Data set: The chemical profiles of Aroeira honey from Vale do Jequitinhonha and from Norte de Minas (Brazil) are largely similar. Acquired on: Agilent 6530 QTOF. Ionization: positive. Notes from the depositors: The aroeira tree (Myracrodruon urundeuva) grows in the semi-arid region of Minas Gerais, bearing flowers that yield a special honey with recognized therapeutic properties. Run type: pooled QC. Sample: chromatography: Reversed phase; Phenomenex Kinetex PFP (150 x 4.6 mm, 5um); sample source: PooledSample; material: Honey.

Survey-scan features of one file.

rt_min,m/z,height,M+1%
11.11,116.930,1.2e3,-
11.11,391.126,1.2e3,-
11.11,311.141,1.1e3,-
11.11,141.001,1.1e3,-
11.12,247.085,2.4e3,-
11.12,401.117,1.9e3,-
11.12,203.081,1.4e3,-
11.12,203.103,1.1e3,-
11.13,327.145,2.3e3,-
11.13,285.129,2.1e3,-
11.13,144.175,1.7e3,-
11.13,201.078,1.4e3,-
11.14,163.113,1.8e3,-
11.14,217.049,1.6e3,-
11.14,331.111,1.0e3,-
11.14,287.148,1.3e3,-
11.14,251.126,1.2e3,-
11.14,149.098,1.1e3,-
11.15,137.096,2.4e3,-
11.15,123.115,2.4e3,-
11.15,244.941,2.3e3,-
11.15,150.113,1.9e3,-
11.15,201.122,1.4e3,-
11.15,148.038,1.3e3,-
11.15,278.137,1.1e3,-
11.16,657.366,2.6e3,45
11.16,105.069,2.4e3,-
11.16,444.243,2.1e3,-
11.16,120.045,1.6e3,-
11.16,261.128,1.6e3,-
11.16,127.038,1.2e3,-
11.17,133.100,3.0e3,-
11.17,340.178,2.8e3,-
11.17,294.133,1.5e3,-
11.17,128.142,1.1e3,-
11.17,179.068,1.1e3,-
11.17,162.110,1.1e3,-
11.17,376.230,1.1e3,-
11.18,553.284,4.6e3,25
11.18,114.066,1.5e3,-
11.18,331.174,1.4e3,-
11.18,287.144,1.4e3,-
11.18,231.108,1.1e3,-
11.18,349.181,1.1e3,-
11.19,362.216,2.7e3,-
11.19,445.178,1.7e3,-
11.19,409.162,1.4e3,-
11.19,265.023,1.4e3,-
11.19,114.063,1.2e3,-
11.19,308.089,1.2e3,-
11.19,335.101,3.3e3,-
11.19,149.060,2.4e3,-
11.19,459.162,2.0e3,-
11.19,153.090,1.8e3,-
11.19,347.167,1.6e3,-
11.19,517.222,1.5e3,-
11.19,169.121,1.5e3,-
11.19,415.125,1.2e3,-
11.19,308.093,1.1e3,-
11.19,317.154,1.1e3,-
11.20,483.175,3.1e3,-
11.20,151.111,2.8e3,-
11.20,251.089,2.1e3,-
11.20,165.090,2.1e3,-
11.20,311.146,1.5e3,-
11.20,305.064,1.3e3,-
11.21,160.990,3.3e3,-
11.21,248.092,2.3e3,-
11.21,350.101,1.6e3,-
11.22,459.220,3.5e3,36
11.22,105.033,1.6e3,-
11.22,446.796,1.1e3,-
11.23,299.139,3.6e3,-
11.23,209.155,2.7e3,-
11.23,394.192,2.6e3,-
11.23,455.178,1.9e3,-
11.23,234.148,1.6e3,-
11.23,229.140,1.4e3,-
11.23,307.114,1.2e3,-
11.23,303.147,1.1e3,-
11.24,209.153,3.2e3,-
11.24,139.075,1.7e3,-
11.24,165.127,1.6e3,-
11.24,111.087,1.1e3,-
11.24,363.113,1.6e3,-
11.24,165.054,1.6e3,-
11.24,229.143,1.3e3,-
11.25,135.044,2.7e3,-
11.25,307.110,1.3e3,-
11.25,181.055,1.1e3,-
11.26,217.103,1.5e3,-
11.26,225.147,1.4e3,-
11.27,139.111,2.0e3,-
11.27,198.126,1.4e3,-
11.27,335.143,1.2e3,-
11.28,144.044,2.6e3,-
11.28,247.131,1.9e3,-
11.28,153.135,1.5e3,-
11.28,317.124,1.3e3,-
11.28,128.951,1.1e3,-
